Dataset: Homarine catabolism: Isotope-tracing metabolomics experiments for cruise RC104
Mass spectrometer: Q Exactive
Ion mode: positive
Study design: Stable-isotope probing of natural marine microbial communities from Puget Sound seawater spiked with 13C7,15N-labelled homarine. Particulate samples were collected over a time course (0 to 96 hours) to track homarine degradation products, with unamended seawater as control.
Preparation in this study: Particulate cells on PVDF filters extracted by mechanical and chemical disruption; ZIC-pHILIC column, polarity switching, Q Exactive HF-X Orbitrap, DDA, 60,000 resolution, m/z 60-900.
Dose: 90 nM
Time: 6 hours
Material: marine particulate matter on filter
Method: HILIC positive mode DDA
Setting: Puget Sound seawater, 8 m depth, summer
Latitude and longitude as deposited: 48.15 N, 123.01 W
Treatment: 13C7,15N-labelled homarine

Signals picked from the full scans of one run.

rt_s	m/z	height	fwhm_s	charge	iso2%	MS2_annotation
542	146.0755	2.2e5	4	-	-
543	160.0969	6.6e5	19	1	-
543	189.1234	2.7e5	16	1	-	C8H17N2O3+
545	166.0863	1.1e5	16	1	-
557	139.0502	4.4e5	62	-	-
562	155.0815	6.4e6	16	1	-	C7H11N2O2+
562	146.0812	2.3e5	18	1	-	C6H12NO3+
562	225.9825	1.1e5	49	1	-
563	171.0492	1.5e5	48	1	98
570	146.1176	2.8e5	17	1	-	C7H16NO2+
570	158.1176	8.9e4	19	-	-
572	138.0550	7.5e4	5	-	-
573	116.0708	7.7e6	15	1	-
573	70.0659	6.5e5	22	1	-
573	117.0742	4.1e5	15	1	-
573	122.0846	1.4e5	15	-	-
573	161.0921	1.1e5	18	-	-
579	227.9804	1.3e5	49	-	-
581	198.0891	2.0e5	17	1	-	C6H17NO4P+
584	144.1019	1.6e6	18	1	1
584	152.0706	1.4e5	18	1	-
585	106.0866	8.3e5	20	1	-
585	141.0509	3.7e5	97	1	-
585	124.0413	2.2e5	63	1	-
591	142.0863	1.2e5	16	1	-
594	134.0813	7.7e5	30	-	-
595	143.0815	8.6e5	17	1	-
595	166.0863	3.0e5	16	1	-
596	132.1020	2.5e7	17	1	-	C6H14NO2+
596	133.0990	8.5e4	16	-	-
598	246.0972	1.5e5	35	1	-	C10H16NO6+
599	218.1136	2.4e5	35	1	-	Alanyl-l-glutamine, C8H15N3O4 [M+H]+
602	160.0969	5.0e5	16	1	-	C7H14NO3+
602	137.0514	2.0e5	10	-	-
602	124.0419	1.8e5	9	-	-
603	148.0426	2.1e5	15	-	-	C5H10NO2S+
605	182.0813	2.0e5	24	1	-
605	155.0104	9.2e4	37	-	-
608	145.0608	1.9e5	31	-	-
609	135.0182	1.0e5	9	-	-
610	134.6428	1.7e5	10	3	-
610	135.4538	1.6e5	8	-	-
610	134.9645	1.2e5	12	-	-
610	135.1296	9.9e4	15	-	-
611	162.1125	2.8e6	22	1	-	C7H16NO3+
613	135.0474	1.4e8	17	1	5
613	73.0291	7.8e4	14	-	-
614	136.0469	1.1e6	17	-	-
614	63.0271	3.8e5	14	-	-
614	152.9831	9.3e4	74	-	-
614	193.0894	8.6e4	10	-	-
614	120.0242	8.3e4	14	-	-
615	194.1177	7.3e4	239	-	-
616	146.1175	4.7e6	16	1	-	C7H16NO2+
616	136.1121	2.8e5	360	-	-	C9H14N+
616	160.1332	1.5e5	16	-	-	C8H18NO2+
620	60.0645	1.4e5	78	-	-
620	60.0452	8.6e4	47	-	-
621	129.0660	2.0e7	15	1	-
621	130.0631	1.5e5	15	1	-
623	130.0693	1.1e6	15	1	-
623	137.0521	2.5e5	10	-	-
623	100.0398	2.2e5	17	-	-
625	236.1492	3.2e6	17	1	1	C10H22NO5+
626	873.0753	7.7e4	34	-	-
626	874.0738	7.2e4	34	1	-
627	161.0921	5.1e5	22	1	-
627	144.0655	1.7e5	22	1	-
627	716.0610	1.6e5	39	-	-
627	213.0985	8.7e4	44	-	-
629	187.1078	8.2e5	18	1	-
629	448.0508	8.1e4	31	-	-
630	713.0668	2.7e6	42	1	80
630	709.0729	1.1e6	43	1	-
630	552.0602	2.1e5	34	-	-
630	499.0568	7.4e4	25	-	-
632	711.0698	2.2e6	42	1	-
632	717.0609	1.2e6	42	1	-
632	707.0759	2.7e5	39	-	-
632	721.0551	1.7e5	38	-	-
632	342.0442	1.3e5	36	-	-
632	444.0567	1.2e5	33	1	108
632	550.0632	9.1e4	32	-	-
632	556.0543	7.2e4	33	-	-
633	122.0966	6.4e5	23	-	-
633	179.0406	2.6e5	38	-	-
634	340.0472	3.2e5	36	-	-
634	177.0435	3.0e5	37	-	-
634	554.0573	1.8e5	31	-	-
635	719.0580	5.0e5	42	-	-
635	338.0501	3.9e5	36	-	-
635	553.0589	2.1e5	37	-	-
635	336.0530	2.0e5	34	-	-
635	551.0618	1.5e5	31	-	-
635	555.0559	1.1e5	31	-	-
635	285.0469	8.9e4	37	-	-
635	181.0376	8.8e4	36	-	-
637	391.0533	8.1e4	33	-	-
637	393.0503	7.2e4	37	-	-
638	195.0765	2.1e5	15	1	-	C9H11N2O3+
639	272.1339	2.4e5	18	1	-
639	194.0098	2.3e5	67	-	-
644	329.1342	2.3e5	20	1	-
644	166.0533	8.9e4	28	-	-
648	90.0555	1.4e5	17	-	-
650	190.1074	1.9e5	23	1	-	C8H16NO4+
650	289.1393	9.2e4	16	1	-
650	174.9946	8.5e4	47	-	-
652	176.1282	1.5e6	16	1	1	C8H18NO3+
652	156.0325	2.0e5	37	-	-
653	211.9843	9.3e4	64	-	-
654	247.0578	3.6e5	22	1	2
654	164.0918	1.4e5	18	-	-
656	196.0069	1.8e5	68	1	-
656	248.1241	1.5e5	23	1	-
656	209.9873	1.5e5	62	-	-
657	169.0933	8.9e5	21	-	-
657	162.0761	2.7e5	21	-	-
657	167.0929	2.4e5	21	-	-
657	168.0962	1.4e5	21	-	-
657	192.1231	1.3e5	17	-	-
658	159.0765	2.0e6	17	1	1
658	168.0900	2.4e5	21	-	-
658	104.0742	8.0e4	21	-	-
661	122.0966	5.4e5	234	-	-
661	200.0076	1.7e5	58	1	-
662	181.1085	6.2e5	20	1	2
662	176.0918	3.4e5	20	1	5	C7H14NO4+
662	168.9607	8.6e4	64	-	-
664	156.9841	4.5e5	64	-	-
664	347.1448	1.9e5	23	1	-	Porphyra-334, C14H22N2O8 [M+H]+
664	158.9811	1.4e5	62	-	-
664	180.1051	1.1e5	20	-	-
664	115.9577	1.1e5	55	-	-
665	252.1441	6.2e6	17	1	1	C10H22NO6+
665	275.1349	1.2e5	20	1	-
666	198.0106	5.8e5	62	-	-
667	182.0330	3.8e5	82	1	44
670	141.0064	1.4e5	62	1	37
673	120.0658	2.3e5	19	1	-
673	161.0921	1.1e5	19	-	-
676	179.0737	4.1e6	16	1	4	C7H14O3S [M+H]+
676	117.0549	3.0e5	15	1	-
678	245.1132	3.9e6	16	1	1
680	125.0380	5.3e5	203	-	-
680	146.9804	7.3e4	301	-	-
682	123.0405	3.5e6	203	-	-
682	144.9822	1.6e5	298	-	-
682	82.0144	9.9e4	14	-	-
684	193.0531	1.5e5	25	-	-	C7H13O4S+
685	132.0769	1.1e6	16	1	-
687	258.1102	2.1e6	15	1	1	C8H21NO6P+
687	90.0555	8.9e5	15	1	-
688	90.0919	6.3e5	30	1	-
688	89.1079	9.3e4	194	-	-
688	194.0776	7.3e4	18	-	-
689	159.0765	1.2e6	17	1	1	5-hydroxyectoine, C6H10N2O3 [M+H]+
691	148.0427	1.9e5	14	1	6	C5H10NO2S+
691	104.1074	1.5e5	40	1	-
692	126.0221	6.1e5	19	1	4
693	209.0480	7.6e5	20	1	5
693	165.0703	1.4e5	203	1	-
695	130.0472	1.2e5	18	-	-
695	195.0687	8.4e4	15	-	-
696	124.0413	4.6e5	203	-	-
696	143.0485	1.3e5	202	-	-
703	166.0462	2.1e5	63	-	-
705	120.0658	3.3e5	17	1	-
706	82.0144	9.6e4	13	-	-
708	333.1293	1.7e6	17	1	1
709	164.0669	2.3e6	203	-	-
709	166.0645	3.3e5	202	-	-
710	130.0500	1.5e6	18	1	1
710	143.0108	7.1e4	203	-	-
712	147.0765	2.4e6	18	1	-	Glutamine, C5H10N2O3 [M+H]+
712	84.0450	2.7e5	17	1	-
712	153.0903	1.1e5	21	-	-
712	82.0144	9.2e4	10	-	-
712	148.0735	7.0e4	15	1	-
716	165.0678	2.8e5	203	-	-
720	124.0438	1.4e5	203	-	-
721	82.0144	9.2e4	13	-	-
723	181.0309	2.2e5	66	-	-
723	90.0555	1.5e5	16	-	-
723	133.0609	9.9e4	19	-	-
727	231.9830	7.2e4	66	1	34
730	135.0475	6.9e5	6	-	-
730	118.0865	5.3e5	6	-	-
730	138.0550	1.2e5	7	-	-
730	132.1020	1.0e5	6	-	-
739	76.0400	1.3e5	15	-	-
740	106.0503	3.1e5	17	1	-
741	216.0632	1.0e5	17	1	-
743	227.0339	1.1e5	21	1	-
744	148.0604	3.8e6	18	1	1	glutamic acid, C5H9NO4 [M+H]+
744	130.0500	8.0e5	18	1	1
744	154.0742	7.2e5	17	-	-
744	153.0772	6.2e5	18	-	-
744	84.0450	4.8e5	18	1	4
744	149.0575	3.5e5	17	1	8
744	149.0638	2.2e5	18	1	13
744	102.0554	1.7e5	18	1	-
744	89.0554	1.4e5	17	-	-
744	136.0638	1.4e5	17	-	-
744	153.0709	1.2e5	17	-	-
744	88.0584	1.2e5	17	-	-
744	151.0705	1.1e5	15	-	-
744	152.0739	1.0e5	17	-	-
744	211.0564	8.1e4	20	1	15
745	135.0667	1.2e5	17	-	-
745	163.1329	1.0e5	17	-	-
745	152.0675	7.4e4	17	-	-
745	252.0829	7.3e4	21	1	16
745	131.0470	7.1e4	20	-	-
751	184.0734	1.2e6	22	1	1	C5H15NO4P [M]+
751	181.0309	1.4e5	16	-	-
755	176.1030	2.5e5	16	1	-	Citrulline, C6H13N3O3 [M+H]+
755	159.0765	1.3e5	16	-	-	C6H11N2O3+
755	162.0761	1.1e5	16	1	-
761	82.0144	9.1e4	17	-	-
764	134.0449	1.3e5	21	-	-
767	82.0144	9.8e4	9	-	-
768	360.1500	9.7e4	34	1	-
770	181.0309	1.9e5	112	-	-
774	197.0085	3.5e5	195	-	-
791	96.0813	1.1e5	338	-	-
800	180.0445	3.5e5	207	-	-
800	140.0213	1.3e5	203	-	-
801	303.1775	2.0e5	18	1	-
801	275.1713	1.2e5	17	1	-
807	82.0144	8.7e4	33	-	-
810	261.1557	1.6e5	17	1	-	C10H21N4O4+
822	166.0462	2.3e5	171	-	-
828	155.9819	1.7e5	125	1	-
828	339.2642	9.2e4	204	-	-
828	82.0144	8.9e4	24	-	-
832	171.9594	1.1e5	122	-	-
835	100.0248	9.9e4	203	-	-
837	195.9745	1.1e5	111	-	-
838	139.0179	2.9e6	204	-	-
839	212.9860	8.0e4	121	-	-
842	122.0065	1.5e5	195	-	-
848	137.9839	1.4e5	117	-	-
855	116.0022	1.3e5	202	-	-
865	82.0144	8.6e4	31	-	-
869	224.9791	9.4e4	7	-	-
878	246.0215	8.7e4	30	-	-
880	317.9910	1.7e5	22	-	-
880	60.0645	1.2e5	36	-	-
880	111.0395	1.0e5	35	-	-
881	133.0278	8.5e6	15	1	5
881	248.0216	4.9e6	13	1	9
881	363.0154	1.3e6	13	-	-
881	478.0095	8.9e5	13	1	17
881	707.9974	6.2e5	12	1	25
881	252.9770	1.3e5	23	-	-
881	407.9359	1.3e5	18	-	-
881	695.9138	1.0e5	19	1	45
881	122.5473	9.4e4	363	-	-
881	232.9909	8.9e4	13	-	-
881	575.9771	8.3e4	11	-	-
881	134.0271	7.4e4	13	-	-
883	593.0034	1.0e6	12	1	21
883	230.9951	9.9e5	13	-	-
883	260.0012	7.2e5	32	-	-
883	244.0237	6.9e5	32	1	2
883	292.9419	4.7e5	23	1	11
883	218.9747	4.2e5	33	-	-
883	465.9259	3.7e5	18	1	25
883	366.9094	3.3e5	19	-	-
883	276.9645	2.9e5	23	1	-
883	391.9583	2.9e5	18	1	21
883	822.9913	2.3e5	12	1	28
883	481.9034	2.3e5	19	1	19
883	333.9685	2.3e5	22	1	10
883	365.0114	1.8e5	13	-	-
883	596.8974	1.6e5	18	-	-
883	580.9199	1.4e5	16	1	37
883	236.9852	1.3e5	29	1	-
883	350.9318	1.1e5	19	-	-
883	711.8913	9.4e4	18	1	22
883	245.0242	8.0e4	29	1	-
884	202.9972	4.1e5	33	1	14
884	102.0343	1.3e5	373	-	-
884	215.0865	8.1e4	6	-	-
885	137.9832	1.6e5	23	-	-
887	122.0966	3.9e5	12	-	-
887	221.0077	1.7e5	33	-	-
899	122.0966	3.8e5	383	-	-
904	215.0809	1.1e5	12	-	-
905	194.0846	7.5e4	457	-	-
917	224.9791	9.5e4	44	1	-
929	82.0144	7.1e4	15	-	-
942	181.0309	9.9e4	37	-	-
949	181.0309	1.1e5	20	-	-
971	181.0308	1.1e5	7	-	-
971	89.1079	7.4e4	69	-	-
981	197.0085	2.7e5	504	-	-
981	181.0309	1.1e5	42	-	-
996	195.9744	1.1e5	501	-	-
1004	82.0144	7.8e4	41	-	-
1006	133.0973	1.6e5	25	-	-
1006	116.0709	1.0e5	25	1	-
1014	95.0496	7.7e4	18	-	-
1017	122.0065	1.5e5	204	-	-
1028	181.0309	1.1e5	80	-	-
1035	95.0496	7.7e4	20	-	-
1040	102.0343	1.0e5	177	-	-
1042	82.0144	7.5e4	20	-	-
1061	95.0496	7.1e4	15	-	-
1079	95.0496	7.8e4	12	-	-
1081	82.0144	7.1e4	18	-	-
1094	95.0496	9.1e4	17	-	-
1106	95.0496	8.9e4	21	-	-
1109	181.0309	1.0e5	35	-	-
1132	95.0496	9.1e4	13	-	-
1136	181.0309	9.0e4	7	-	-
1141	82.0144	7.4e4	27	-	-
1144	181.0308	9.6e4	42	-	-
1165	95.0496	1.1e5	39	-	-
1175	175.1190	3.9e5	32	-	-	Arginine, C6H14N4O2 [M+H]+
1179	82.0144	7.3e4	9	-	-
1181	95.0496	1.1e5	9	-	-
1185	82.0144	7.8e4	9	-	-
1192	82.0144	8.0e4	25	-	-
1202	181.0308	9.0e4	21	-	-
1203	102.0343	9.6e4	87	-	-
1205	95.0496	1.1e5	25	-	-
1220	82.0144	7.8e4	12	-	-
1235	82.0144	8.4e4	10	-	-
1239	82.0144	7.7e4	10	-	-
1269	82.0144	7.9e4	24	-	-
1272	181.0308	8.6e4	6	-	-
1273	95.0496	1.4e5	77	-	-
1287	181.0308	8.8e4	39	-	-
1291	75.1005	7.6e4	564	-	-
1298	72.0815	1.6e6	966	-	-
1298	152.0473	1.5e5	793	-	-
1305	115.1233	3.7e5	1011	-	-
1305	82.0144	7.7e4	20	-	-
1316	95.0496	1.5e5	37	-	-
1318	181.0308	8.7e4	53	-	-
1322	82.0144	8.1e4	27	-	-
1329	95.0496	1.7e5	21	-	-
1337	339.2641	1.6e5	462	1	-
1365	95.0496	1.6e5	18	-	-
1373	143.0396	5.9e5	355	-	-
1373	82.0144	1.1e5	40	-	-
1380	82.0144	1.2e5	7	-	-
1380	181.0308	1.0e5	18	-	-
1384	95.0496	2.6e5	22	-	-
1391	155.9818	1.9e5	126	-	-
1392	124.0413	4.1e5	540	-	-
1392	124.0438	1.3e5	541	-	-
1394	141.0509	1.1e6	540	1	15
1394	142.0517	1.4e5	537	-	-
1394	181.0308	1.2e5	23	-	-
1396	125.0380	4.8e5	539	1	-
1396	171.9594	1.1e5	508	-	-
1398	95.0496	4.5e5	11	-	-
1398	166.0462	2.8e5	91	-	-
1399	259.1474	7.7e5	89	-	-
1400	74.0971	2.8e6	333	1	-
1400	163.1329	1.6e5	711	-	-
1404	260.1507	9.3e4	74	-	-
1407	97.9918	1.8e6	542	1	1
1407	119.0398	2.8e5	239	1	-
1407	140.9972	9.4e4	80	-	-
1410	181.0308	9.0e4	15	-	-
1410	130.9329	8.6e4	74	-	-
1411	182.0237	1.9e5	548	-	-
1415	116.0022	2.8e5	83	-	-
1417	82.0144	1.7e5	59	-	-
1417	102.0223	7.1e4	63	-	-
1418	157.0285	1.2e5	554	-	-
1419	89.1079	1.3e5	444	-	-
1422	100.0248	4.5e5	69	1	-
1422	120.0238	2.0e5	73	-	-
1422	118.0352	9.9e4	62	-	-
1423	220.9195	7.3e4	38	1	17
1436	118.0865	1.9e5	5	-	-
1436	156.9907	1.7e5	9	-	-
1438	122.0065	4.7e5	27	1	14
1438	215.0892	1.2e5	73	-	-
1438	99.5315	7.5e4	59	-	-
1439	96.9577	3.2e5	32	-	-
1440	137.9838	3.7e5	32	-	-
1440	114.0916	3.3e5	445	-	-
1442	158.0270	7.7e5	56	-	-	Benzenesulfonamide, C6H7NO2S [M+H]+
1442	162.9290	7.2e5	30	-	-
1442	120.9724	5.1e5	29	1	18
1443	140.9714	2.3e5	29	-	-
1444	103.0870	3.4e5	5	-	-
1444	119.0817	2.3e5	7	-	-
1444	203.9556	2.3e5	28	-	-
1445	87.0922	1.1e6	623	1	-
1445	129.3323	1.2e5	14	-	-
1445	128.9799	7.2e4	7	-	-
1446	242.9140	8.0e4	28	-	-
1447	128.9263	9.5e4	5	-	-
